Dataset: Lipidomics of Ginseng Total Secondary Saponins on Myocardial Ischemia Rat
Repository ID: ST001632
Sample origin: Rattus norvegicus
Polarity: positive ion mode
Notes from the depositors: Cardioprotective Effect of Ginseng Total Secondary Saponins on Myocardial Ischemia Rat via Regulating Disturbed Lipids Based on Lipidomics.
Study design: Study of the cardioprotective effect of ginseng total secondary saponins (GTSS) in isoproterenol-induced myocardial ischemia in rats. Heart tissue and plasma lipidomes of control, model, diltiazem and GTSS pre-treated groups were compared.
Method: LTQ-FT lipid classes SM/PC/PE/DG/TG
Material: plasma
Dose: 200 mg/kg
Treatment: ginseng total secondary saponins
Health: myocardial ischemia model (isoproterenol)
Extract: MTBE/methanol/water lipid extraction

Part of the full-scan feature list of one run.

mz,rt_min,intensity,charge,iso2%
1072.310,14.14,8.7e4,-,-
942.755,14.15,9.7e5,1,22
947.709,14.15,6.6e4,1,-
963.684,14.15,2.9e4,-,-
682.613,14.17,3.0e4,-,-
992.584,14.17,1.6e4,-,-
942.712,14.18,2.4e4,1,-
664.660,14.20,1.4e5,1,-
806.569,14.23,1.8e4,-,-
1019.782,14.24,8.3e4,-,-
471.270,14.24,2.6e4,-,-
968.770,14.26,1.6e6,1,24
973.726,14.26,7.6e4,1,-
989.700,14.26,5.3e4,-,-
484.385,14.26,2.9e4,-,-
969.865,14.29,1.6e4,-,-
910.751,14.30,2.3e4,-,-
533.527,14.32,4.3e4,-,-
892.739,14.33,5.8e4,1,-
918.755,14.35,3.5e5,-,-
964.900,14.35,1.0e5,1,-
923.710,14.35,3.1e4,-,-
994.786,14.39,3.1e5,1,26
1013.306,14.39,2.3e4,-,-
919.758,14.41,2.4e5,-,-
972.791,14.41,3.9e4,-,-
420.259,14.42,4.2e4,-,-
678.676,14.42,3.1e4,-,-
944.770,14.47,2.3e6,1,22
472.385,14.47,4.2e4,-,-
965.699,14.47,4.2e4,-,-
949.725,14.48,9.8e4,1,-
922.291,14.50,5.2e4,1,70
798.588,14.51,4.0e4,-,-
945.699,14.51,1.6e4,-,-
403.233,14.53,9.3e4,-,-
996.803,14.53,8.1e4,1,-
1104.896,14.53,3.1e4,-,-
714.618,14.54,1.8e5,1,-
442.389,14.59,3.3e4,-,-
